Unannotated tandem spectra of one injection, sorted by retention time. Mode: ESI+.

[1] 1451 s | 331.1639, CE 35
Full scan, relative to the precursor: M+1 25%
peak_list = [
    (119.913,9),
    (149.165,2),
    (166.093,100),
    (198.860,4),
    (272.871,3),
    (283.892,3),
    (285.331,3)
]

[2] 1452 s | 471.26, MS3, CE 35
peak_list = [
    (166.140,5),
    (209.071,5),
    (226.045,16),
    (244.171,43),
    (250.049,11),
    (252.091,3),
    (268.027,100),
    (369.375,5),
    (393.239,5),
    (402.336,6),
    (411.211,2),
    (427.536,2),
    (430.345,2),
    (443.357,6),
    (453.421,2)
]

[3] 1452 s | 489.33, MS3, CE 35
peak_list = [
    (267.994,10),
    (286.123,12),
    (388.306,53),
    (429.330,4),
    (471.363,100)
]

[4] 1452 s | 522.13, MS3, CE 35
peak_list = [
    (167.924,25),
    (204.041,100),
    (205.045,24),
    (210.178,76),
    (211.189,60),
    (228.179,29),
    (229.119,28),
    (295.399,17),
    (312.191,20),
    (318.113,77),
    (319.134,64),
    (354.252,84),
    (355.181,31),
    (371.247,30),
    (372.204,43),
    (373.165,37),
    (414.155,97),
    (432.079,45)
]

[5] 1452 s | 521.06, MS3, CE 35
peak_list = [
    (167.998,40),
    (204.303,41),
    (210.194,100),
    (228.133,52),
    (293.944,37),
    (317.955,52),
    (335.243,9),
    (354.261,15),
    (355.411,21),
    (371.479,70),
    (412.944,88),
    (413.545,17),
    (469.208,83)
]

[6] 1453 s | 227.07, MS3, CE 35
peak_list = [
    (115.991,27),
    (181.044,22),
    (209.083,100)
]

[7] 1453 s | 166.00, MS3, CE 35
peak_list = [
    (120.077,100),
    (148.918,15)
]

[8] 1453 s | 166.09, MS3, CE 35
peak_list = [
    (62.158,6),
    (119.998,100),
    (149.000,8)
]

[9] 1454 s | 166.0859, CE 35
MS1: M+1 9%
peak_list = [
    (120.040,100),
    (148.946,9)
]

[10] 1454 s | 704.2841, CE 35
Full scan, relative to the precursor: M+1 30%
peak_list = [
    (354.275,41),
    (429.342,22),
    (430.787,34),
    (441.501,54),
    (479.983,54),
    (501.224,35),
    (519.721,25),
    (538.859,100),
    (539.767,18),
    (541.613,45),
    (542.461,27),
    (560.393,91),
    (573.605,18),
    (584.429,19),
    (588.079,37),
    (593.332,58),
    (594.044,40),
    (595.743,36)
]

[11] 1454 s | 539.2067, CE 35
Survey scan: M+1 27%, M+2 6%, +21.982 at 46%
peak_list = [
    (204.167,5),
    (205.173,2),
    (318.091,15),
    (319.172,10),
    (336.029,8),
    (337.063,5),
    (371.954,3),
    (414.078,2),
    (431.218,4),
    (432.185,3),
    (521.138,69),
    (522.187,100)
]

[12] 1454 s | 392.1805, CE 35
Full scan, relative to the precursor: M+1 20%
peak_list = [
    (120.008,7),
    (166.125,65),
    (209.122,4),
    (227.130,100)
]

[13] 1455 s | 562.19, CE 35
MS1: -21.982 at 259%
peak_list = [
    (244.113,3),
    (268.047,14),
    (358.216,32),
    (359.316,5),
    (471.217,100),
    (472.333,17),
    (473.443,2),
    (489.276,75),
    (490.381,12),
    (543.256,20),
    (544.367,6)
]

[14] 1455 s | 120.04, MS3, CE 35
peak_list = [
    (91.245,12),
    (92.999,100),
    (103.135,76)
]

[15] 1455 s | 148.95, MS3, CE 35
peak_list = [
    (51.210,7),
    (130.877,100)
]

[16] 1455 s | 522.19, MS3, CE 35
peak_list = [
    (150.054,8),
    (167.902,20),
    (169.255,11),
    (204.051,34),
    (205.068,22),
    (210.003,82),
    (211.078,100),
    (227.909,56),
    (229.057,30),
    (294.212,20),
    (318.164,59),
    (319.091,69),
    (354.095,57),
    (355.168,54),
    (372.082,88),
    (373.198,35),
    (414.295,36),
    (432.064,9)
]

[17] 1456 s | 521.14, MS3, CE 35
peak_list = [
    (149.990,17),
    (167.972,9),
    (188.861,2),
    (204.142,76),
    (210.066,100),
    (222.305,4),
    (228.165,52),
    (294.088,9),
    (311.342,5),
    (312.291,8),
    (318.073,67),
    (353.079,32),
    (354.292,31),
    (371.618,21),
    (372.406,7),
    (395.507,8),
    (413.182,47),
    (431.011,30)
]

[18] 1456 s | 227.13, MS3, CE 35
peak_list = [
    (116.007,19),
    (181.024,12),
    (209.052,100)
]

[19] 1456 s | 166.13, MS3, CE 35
peak_list = [
    (119.949,100),
    (148.973,7)
]

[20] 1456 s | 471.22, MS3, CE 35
peak_list = [
    (209.106,13),
    (224.176,3),
    (226.039,16),
    (244.083,50),
    (245.346,6),
    (250.057,13),
    (268.135,100),
    (269.222,7),
    (369.141,7),
    (412.385,2),
    (414.941,2),
    (427.570,4),
    (430.351,2)
]

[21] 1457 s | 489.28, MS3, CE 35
peak_list = [
    (226.090,2),
    (268.181,12),
    (286.185,8),
    (287.295,2),
    (388.196,41),
    (389.127,3),
    (429.175,3),
    (471.231,100),
    (472.357,12)
]

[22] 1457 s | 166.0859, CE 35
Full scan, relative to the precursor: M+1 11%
peak_list = [
    (119.953,100),
    (148.904,9)
]

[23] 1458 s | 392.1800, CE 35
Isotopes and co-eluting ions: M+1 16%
peak_list = [
    (119.966,6),
    (165.996,61),
    (209.190,2),
    (227.158,100)
]

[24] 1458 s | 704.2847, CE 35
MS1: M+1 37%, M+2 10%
peak_list = [
    (210.083,6),
    (315.001,37),
    (339.226,8),
    (500.910,27),
    (554.974,72),
    (576.397,15),
    (585.667,100),
    (594.118,32),
    (621.841,44),
    (645.859,12),
    (695.260,22),
    (696.442,13),
    (699.328,21)
]

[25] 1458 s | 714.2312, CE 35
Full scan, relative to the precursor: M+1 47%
peak_list = [
    (340.186,8),
    (384.064,4),
    (395.270,3),
    (453.410,3),
    (472.009,8),
    (505.191,3),
    (549.077,100),
    (561.784,3),
    (596.566,5),
    (616.702,6),
    (630.393,4),
    (687.420,6)
]

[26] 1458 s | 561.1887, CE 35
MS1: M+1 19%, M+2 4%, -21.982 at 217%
peak_list = [
    (244.121,4),
    (268.103,18),
    (358.163,36),
    (359.259,4),
    (453.060,3),
    (471.266,100),
    (472.314,22),
    (489.279,70),
    (490.342,13),
    (543.248,30),
    (544.221,6)
]

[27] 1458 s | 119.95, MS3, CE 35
peak_list = [
    (92.962,100),
    (102.988,25)
]

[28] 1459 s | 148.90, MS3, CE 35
peak_list = [
    (124.189,34),
    (130.874,100)
]

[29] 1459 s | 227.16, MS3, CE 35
peak_list = [
    (115.989,21),
    (181.060,11),
    (209.074,100)
]

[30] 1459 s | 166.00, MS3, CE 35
peak_list = [
    (120.004,100),
    (148.963,6)
]

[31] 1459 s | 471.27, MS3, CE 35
peak_list = [
    (190.068,2),
    (209.111,8),
    (226.119,13),
    (244.070,40),
    (245.085,6),
    (250.181,12),
    (268.098,100),
    (268.984,4),
    (336.302,2),
    (369.113,10),
    (393.316,2),
    (402.520,3),
    (412.582,5),
    (427.266,2),
    (443.185,5)
]

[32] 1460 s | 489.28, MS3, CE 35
peak_list = [
    (226.100,5),
    (268.031,9),
    (286.083,8),
    (388.174,46),
    (389.118,5),
    (430.428,2),
    (471.315,100),
    (472.248,13)
]

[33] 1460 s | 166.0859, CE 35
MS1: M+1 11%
peak_list = [
    (119.971,100),
    (148.919,8)
]

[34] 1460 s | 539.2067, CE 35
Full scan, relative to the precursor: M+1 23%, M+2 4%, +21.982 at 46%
peak_list = [
    (204.085,4),
    (210.112,2),
    (318.048,12),
    (335.986,8),
    (413.162,3),
    (430.972,6),
    (521.120,100)
]

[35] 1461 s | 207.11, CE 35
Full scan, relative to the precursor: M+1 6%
peak_list = [
    (132.940,70),
    (144.929,37),
    (151.039,100),
    (159.098,27),
    (163.173,6),
    (178.981,37),
    (189.158,13)
]

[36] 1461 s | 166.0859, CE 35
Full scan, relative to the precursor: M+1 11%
peak_list = [
    (119.990,13),
    (120.966,100),
    (149.978,11)
]

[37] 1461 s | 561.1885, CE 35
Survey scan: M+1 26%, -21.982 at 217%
peak_list = [
    (244.121,5),
    (268.036,17),
    (358.199,36),
    (359.277,6),
    (453.239,2),
    (471.267,100),
    (472.255,25),
    (489.239,69),
    (490.246,16),
    (543.281,31),
    (544.365,5)
]

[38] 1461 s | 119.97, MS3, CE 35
peak_list = [
    (93.002,100),
    (102.871,78)
]

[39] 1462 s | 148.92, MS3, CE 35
peak_list = [
    (130.933,100)
]

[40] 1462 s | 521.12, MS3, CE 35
peak_list = [
    (150.139,7),
    (168.022,19),
    (185.974,5),
    (204.039,48),
    (209.987,75),
    (214.156,5),
    (228.026,33),
    (240.182,5),
    (294.138,16),
    (311.253,5),
    (312.167,14),
    (318.080,100),
    (352.976,9),
    (354.200,41),
    (371.064,14),
    (372.065,26),
    (413.119,46),
    (431.017,21)
]

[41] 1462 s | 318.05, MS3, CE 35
peak_list = [
    (107.965,4),
    (125.910,17),
    (167.916,26),
    (210.067,17),
    (228.017,100),
    (258.353,4)
]

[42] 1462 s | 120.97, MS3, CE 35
peak_list = [
    (92.450,49),
    (93.911,100),
    (103.808,74)
]

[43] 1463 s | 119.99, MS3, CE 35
peak_list = [
    (92.686,100)
]

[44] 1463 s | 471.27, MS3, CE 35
peak_list = [
    (190.131,8),
    (208.965,17),
    (224.087,2),
    (226.112,11),
    (244.175,27),
    (250.120,10),
    (252.035,5),
    (268.144,100),
    (369.060,7),
    (370.182,3),
    (386.346,2),
    (412.183,3),
    (427.182,12),
    (430.331,6),
    (443.373,6),
    (453.458,3)
]

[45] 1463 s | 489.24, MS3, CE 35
peak_list = [
    (226.128,4),
    (268.208,14),
    (286.124,6),
    (369.608,4),
    (388.277,36),
    (389.243,11),
    (429.322,3),
    (471.260,100),
    (472.352,18)
]

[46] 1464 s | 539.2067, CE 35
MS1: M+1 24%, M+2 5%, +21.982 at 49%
peak_list = [
    (204.013,4),
    (210.150,2),
    (318.137,13),
    (336.087,6),
    (431.166,5),
    (521.125,100)
]

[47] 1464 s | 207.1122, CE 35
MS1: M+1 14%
peak_list = [
    (89.101,4),
    (100.987,12),
    (133.017,59),
    (145.017,74),
    (151.080,100),
    (160.941,4),
    (161.978,4),
    (163.052,9),
    (165.898,7),
    (178.919,35),
    (179.875,10),
    (184.039,3),
    (189.099,74),
    (190.039,4)
]

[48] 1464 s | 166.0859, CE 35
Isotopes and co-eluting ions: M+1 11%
peak_list = [
    (120.054,16),
    (120.969,100),
    (149.996,11)
]

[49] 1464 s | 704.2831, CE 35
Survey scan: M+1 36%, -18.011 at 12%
peak_list = [
    (204.923,44),
    (471.028,35),
    (480.327,100),
    (501.168,29),
    (540.481,25),
    (555.897,80),
    (584.663,39),
    (589.097,51),
    (593.733,36),
    (607.273,42),
    (634.493,13),
    (677.991,99),
    (686.348,56),
    (687.607,14),
    (697.211,42)
]

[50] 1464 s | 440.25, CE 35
peak_list = [
    (147.068,3),
    (227.193,4),
    (244.155,100)
]

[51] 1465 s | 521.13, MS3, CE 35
peak_list = [
    (168.027,13),
    (186.052,6),
    (196.257,4),
    (204.052,45),
    (210.072,80),
    (222.129,4),
    (228.000,31),
    (246.104,8),
    (294.059,15),
    (300.220,4),
    (312.163,5),
    (318.162,100),
    (353.266,20),
    (354.125,19),
    (371.141,41),
    (372.227,36),
    (413.055,36),
    (431.038,34)
]

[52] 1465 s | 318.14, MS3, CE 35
peak_list = [
    (126.046,38),
    (138.176,3),
    (167.959,45),
    (186.243,4),
    (210.068,22),
    (228.042,100),
    (239.769,3)
]

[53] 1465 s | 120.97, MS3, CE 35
peak_list = [
    (75.928,16),
    (92.280,5),
    (93.045,7),
    (93.826,100),
    (103.707,20)
]

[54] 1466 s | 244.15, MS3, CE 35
peak_list = [
    (129.061,7),
    (129.979,7),
    (146.937,100),
    (198.231,4),
    (209.127,2),
    (226.287,12),
    (227.093,97)
]

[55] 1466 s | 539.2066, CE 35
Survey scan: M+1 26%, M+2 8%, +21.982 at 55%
peak_list = [
    (204.068,5),
    (209.990,3),
    (227.998,2),
    (318.126,14),
    (336.086,9),
    (431.032,7),
    (521.159,100)
]

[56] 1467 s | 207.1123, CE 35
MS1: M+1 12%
peak_list = [
    (118.955,7),
    (132.967,14),
    (144.939,16),
    (145.986,16),
    (151.183,100),
    (178.972,53),
    (189.048,55)
]

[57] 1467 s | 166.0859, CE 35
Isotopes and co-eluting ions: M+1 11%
peak_list = [
    (120.064,17),
    (120.956,100),
    (149.987,10)
]

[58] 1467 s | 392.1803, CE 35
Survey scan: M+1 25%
peak_list = [
    (120.075,8),
    (121.015,7),
    (166.007,66),
    (167.030,62),
    (210.107,3),
    (227.102,89),
    (228.170,100),
    (375.320,8),
    (384.706,2)
]

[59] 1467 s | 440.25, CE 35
peak_list = [
    (147.001,3),
    (244.157,100)
]

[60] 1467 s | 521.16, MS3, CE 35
peak_list = [
    (150.066,6),
    (168.007,26),
    (185.953,11),
    (192.017,5),
    (204.050,99),
    (210.169,100),
    (228.048,52),
    (245.978,7),
    (293.972,13),
    (312.146,28),
    (317.568,4),
    (318.244,94),
    (353.087,22),
    (354.125,51),
    (371.130,63),
    (372.227,36),
    (413.149,68),
    (431.157,48)
]

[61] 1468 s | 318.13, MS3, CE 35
peak_list = [
    (107.731,4),
    (126.019,35),
    (168.006,70),
    (210.033,11),
    (228.057,100),
    (276.425,3),
    (300.046,14)
]

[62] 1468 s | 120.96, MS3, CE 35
peak_list = [
    (94.062,66),
    (103.998,100)
]

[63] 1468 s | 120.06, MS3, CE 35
peak_list = [
    (52.519,37),
    (93.133,100)
]

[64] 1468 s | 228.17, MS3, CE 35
peak_list = [
    (116.126,15),
    (116.890,12),
    (181.464,5),
    (182.137,7),
    (210.050,100)
]

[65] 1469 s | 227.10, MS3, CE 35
peak_list = [
    (116.024,15),
    (181.039,8),
    (209.023,100)
]

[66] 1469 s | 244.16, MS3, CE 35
peak_list = [
    (129.940,12),
    (147.078,96),
    (226.172,5),
    (227.178,100)
]

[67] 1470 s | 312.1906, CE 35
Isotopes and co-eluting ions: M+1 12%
peak_list = [
    (169.092,12),
    (197.067,100),
    (213.153,29)
]

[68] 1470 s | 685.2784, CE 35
peak_list = [
    (520.291,100)
]

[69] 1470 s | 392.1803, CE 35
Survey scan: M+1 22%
peak_list = [
    (119.965,9),
    (120.992,4),
    (166.043,54),
    (167.120,47),
    (210.152,2),
    (227.046,91),
    (228.005,100),
    (375.173,6)
]

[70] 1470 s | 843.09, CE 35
peak_list = [
    (564.576,99),
    (778.964,22),
    (799.463,58),
    (824.300,100),
    (826.919,76)
]

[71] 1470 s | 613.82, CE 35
peak_list = [
    (237.016,10),
    (321.953,13),
    (387.191,34),
    (426.109,13),
    (430.137,20),
    (448.226,100),
    (466.275,13),
    (483.528,45),
    (516.003,8),
    (530.575,25),
    (549.720,15),
    (568.210,35),
    (569.946,9),
    (584.484,32),
    (596.468,58)
]

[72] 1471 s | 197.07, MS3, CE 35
peak_list = [
    (125.943,5),
    (169.111,100)
]

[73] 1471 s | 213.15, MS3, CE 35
peak_list = [
    (70.034,12),
    (115.994,100)
]

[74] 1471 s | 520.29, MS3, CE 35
peak_list = [
    (292.865,3),
    (337.397,12),
    (355.264,100),
    (373.056,30),
    (395.836,2),
    (440.263,8),
    (457.145,4),
    (474.222,87),
    (501.880,2)
]

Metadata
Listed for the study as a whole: food metagenome, blank sample
Instrument: LTQ-FT (Thermo Fisher Scientific)
Run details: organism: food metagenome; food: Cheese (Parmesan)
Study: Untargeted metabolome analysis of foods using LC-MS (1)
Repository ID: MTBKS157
